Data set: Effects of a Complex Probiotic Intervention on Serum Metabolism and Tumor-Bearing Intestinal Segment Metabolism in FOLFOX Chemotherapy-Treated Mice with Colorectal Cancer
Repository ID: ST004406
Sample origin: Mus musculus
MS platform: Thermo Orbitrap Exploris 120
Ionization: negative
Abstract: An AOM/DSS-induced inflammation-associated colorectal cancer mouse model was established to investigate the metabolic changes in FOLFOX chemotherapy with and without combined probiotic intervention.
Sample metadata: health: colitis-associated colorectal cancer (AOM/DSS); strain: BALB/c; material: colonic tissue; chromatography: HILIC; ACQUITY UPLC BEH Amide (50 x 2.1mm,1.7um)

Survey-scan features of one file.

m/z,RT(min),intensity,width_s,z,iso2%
189.055,1.94,6.4e5,5,-,-
221.011,1.94,5.3e5,5,-,-
543.303,1.94,4.4e5,6,-,-
461.247,1.94,4.3e5,6,-,-
307.033,1.94,3.6e5,5,-,-
592.321,1.94,3.6e5,4,-,-
760.386,1.94,3.5e5,4,1,-
290.059,1.94,1.5e5,9,-,-
215.139,1.95,1.7e6,3,1,-
379.085,1.95,1.4e6,8,1,-
273.126,1.95,1.3e6,3,-,-
89.030,1.95,1.1e6,6,-,-
395.059,1.95,1.0e6,8,-,-
89.016,1.95,8.9e5,3,-,-
181.050,1.95,8.0e5,4,-,-
570.338,1.95,8.0e5,3,-,-
744.356,1.95,6.6e5,3,-,-
957.590,1.95,5.8e5,3,-,-
947.605,1.95,5.1e5,3,-,-
590.304,1.95,4.9e5,3,-,-
734.371,1.95,4.7e5,4,-,-
541.287,1.95,4.4e5,3,-,-
923.501,1.95,4.4e5,3,1,-
277.023,1.95,3.8e5,8,-,-
932.577,1.95,3.5e5,3,-,-
492.344,1.95,3.3e5,3,-,-
271.081,1.95,2.9e5,4,-,-
438.125,1.95,2.9e5,3,-,-
254.032,1.95,2.4e5,6,-,-
343.211,1.95,2.1e5,5,-,-
454.118,1.95,1.9e5,5,-,-
212.082,1.95,1.9e5,6,-,-
641.088,1.95,1.7e5,17,-,-
574.110,1.95,1.7e5,4,-,-
469.104,1.95,1.6e5,7,-,-
604.309,1.97,1.4e6,4,1,-
988.436,1.97,9.3e5,3,1,-
293.113,1.97,7.8e5,3,-,-
748.425,1.97,6.7e5,3,1,-
736.351,1.97,6.4e5,3,-,-
644.302,1.97,4.8e5,3,-,-
261.054,1.97,3.9e5,8,-,-
715.376,1.97,3.8e5,3,-,-
564.364,1.97,3.0e5,4,-,-
144.066,1.97,3.0e5,3,-,-
811.420,1.97,3.0e5,3,-,-
261.045,1.97,2.8e5,9,-,-
211.108,1.97,1.9e5,3,-,-
905.560,1.98,1.3e6,3,-,-
145.050,1.98,1.2e6,4,-,-
171.027,1.98,1.1e6,11,-,-
526.313,1.98,1.1e6,3,1,-
543.339,1.98,8.0e5,3,-,-
515.271,1.98,7.8e5,3,-,-
564.290,1.98,5.7e5,3,-,-
241.092,1.98,4.7e5,4,-,-
580.264,1.98,3.8e5,3,1,-
742.339,1.98,3.6e5,3,-,-
516.320,1.98,2.2e5,3,-,-
415.305,1.98,1.9e5,10,-,-
245.084,1.98,1.7e5,9,-,-
550.253,1.98,1.7e5,3,-,-
169.061,1.98,1.5e5,6,-,-
732.392,1.99,1.4e6,3,1,24
538.349,1.99,1.0e6,3,1,-
537.254,1.99,7.0e5,4,-,-
917.597,1.99,6.9e5,3,-,-
146.060,1.99,6.2e5,5,-,-
718.341,1.99,5.8e5,3,1,-
553.228,1.99,4.8e5,3,-,-
187.001,1.99,3.8e5,11,-,-
616.345,1.99,3.2e5,3,-,-
393.198,1.99,2.8e5,4,-,-
353.054,1.99,2.7e5,10,-,-
211.082,1.99,2.6e5,3,-,-
534.278,1.99,2.5e5,3,-,-
231.035,1.99,2.3e5,11,-,-
389.289,1.99,2.2e5,30,-,-
313.118,1.99,2.1e5,5,-,-
199.072,1.99,2.0e5,12,-,-
133.031,1.99,2.0e5,5,-,-
289.036,1.99,1.7e5,6,-,-
392.032,2.00,7.8e5,8,-,-
526.349,2.00,6.3e5,3,-,-
129.019,2.00,5.7e5,47,-,-
330.202,2.00,5.5e5,6,-,-
247.012,2.00,5.1e5,7,-,-
395.032,2.00,3.2e5,12,-,-
275.057,2.00,3.2e5,9,-,-
549.290,2.00,2.8e5,2,-,-
330.147,2.00,2.2e5,4,-,-
273.170,2.00,2.2e5,7,-,-
380.142,2.00,1.8e5,3,-,-
706.377,2.01,1.2e6,3,1,-
134.894,2.01,6.7e5,12,-,-
98.028,2.01,4.9e5,6,-,-
501.293,2.01,4.8e5,3,-,-
283.081,2.01,3.8e5,2,-,-
259.129,2.01,3.7e5,3,-,-
174.001,2.01,2.7e5,8,-,-
